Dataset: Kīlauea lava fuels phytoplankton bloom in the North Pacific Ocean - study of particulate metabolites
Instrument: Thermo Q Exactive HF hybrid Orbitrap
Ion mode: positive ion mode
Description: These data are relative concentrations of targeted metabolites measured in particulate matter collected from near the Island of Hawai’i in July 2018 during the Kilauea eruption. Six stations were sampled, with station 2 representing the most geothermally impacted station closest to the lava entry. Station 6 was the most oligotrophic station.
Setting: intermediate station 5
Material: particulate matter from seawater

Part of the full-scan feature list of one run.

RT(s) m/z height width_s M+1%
562 200.2372 6.0e4 3 -
562 197.0202 9.2e4 148 -
562 102.0429 6.1e4 3 -
562 188.5634 2.6e5 10 -
562 227.2005 4.1e4 3 -
563 226.1801 4.1e4 3 -
563 102.0266 5.2e4 3 -
563 111.0205 6.7e5 4 -
564 197.1900 7.8e4 3 -
564 265.1773 6.2e4 3 -
564 243.1955 7.2e5 3 15
564 156.9906 2.8e5 2 -
564 209.0767 1.0e5 10 -
564 202.6146 5.2e4 4 -
564 131.0351 4.5e4 13 -
564 207.1743 3.9e4 7 -
564 111.0205 6.0e5 1 -
564 181.0144 1.2e5 217 -
564 225.1849 6.6e4 4 -
565 174.0335 8.6e4 307 -
565 200.9912 4.0e4 14 -
565 113.5176 3.7e4 4 -
565 109.1016 3.5e4 19 -
566 95.0495 1.9e5 1 -
566 244.2271 4.3e4 4 -
566 181.0477 1.8e5 101 -
566 224.9884 4.1e4 63 -
567 288.2533 1.9e5 4 17
567 192.0223 3.9e4 65 -
567 111.0205 5.7e5 2 -
567 212.9859 4.3e4 34 -
567 151.0052 3.5e4 25 -
567 292.9592 6.4e4 54 -
568 102.0917 8.5e4 4 -
568 111.0206 8.1e5 11 -
568 132.5313 1.9e5 252 -
568 132.0353 6.4e4 6 -
568 102.0426 5.7e4 7 -
568 218.1571 3.4e4 27 -
569 209.0767 9.2e4 2 -
569 156.9906 2.2e5 2 -
570 288.2897 5.9e4 3 -
570 244.2635 4.5e4 3 -
570 188.5634 2.0e5 3 -
570 111.0235 3.5e4 3 -
571 209.0767 8.8e4 7 -
571 194.0215 7.7e4 166 -
571 183.9885 5.2e4 6 -
571 227.2005 3.8e4 3 -
571 215.9799 3.3e5 476 -
572 212.0740 1.1e5 392 -
572 102.0917 8.4e4 7 -
573 167.5484 6.8e4 8 -
573 131.0348 3.7e4 2 -
573 122.5362 3.6e4 11 -
573 123.0405 7.7e5 4 -
573 211.1693 4.8e4 9 -
573 146.5186 3.6e4 17 -
573 200.9912 3.7e4 7 -
574 225.1850 4.2e4 3 -
574 99.0142 3.5e4 4 -
574 102.3007 3.5e4 6 -
574 101.7688 3.5e4 7 -
574 183.9884 3.9e4 3 -
575 141.9835 6.0e4 40 -
575 223.0636 4.1e4 3 -
575 460.2696 2.6e5 3 31
575 156.9906 2.1e5 3 -
575 297.2425 4.0e4 5 -
576 415.2116 6.2e5 3 28
576 432.2383 4.5e5 3 26
576 119.0858 7.1e4 3 -
576 169.0088 5.9e4 33 -
576 345.2271 4.0e4 2 -
576 437.1936 3.9e4 3 -
576 123.0405 7.8e5 8 -
577 188.5634 1.8e5 2 -
577 114.0174 4.3e4 4 -
577 95.0496 1.5e5 2 -
577 131.0350 3.6e4 7 -
578 258.2793 1.7e5 3 21
578 95.0496 1.6e5 11 -
578 288.2897 9.9e4 3 -
578 251.1642 4.3e4 3 -
579 303.3087 3.7e4 12 -
580 183.9884 4.4e4 4 -
580 156.9906 2.1e5 6 -
580 102.0421 5.1e4 8 -
580 99.0141 3.9e4 3 -
581 233.1900 6.6e4 5 -
581 102.0260 5.3e4 4 -
581 256.2271 4.4e4 8 -
581 131.0350 3.6e4 3 -
582 282.2064 4.0e4 3 -
583 111.0206 7.3e5 7 -
583 109.5219 3.1e5 166 -
583 209.0767 7.9e4 6 -
583 103.5323 4.8e4 8 -
584 325.2009 5.1e4 3 -
584 131.0350 4.4e4 9 -
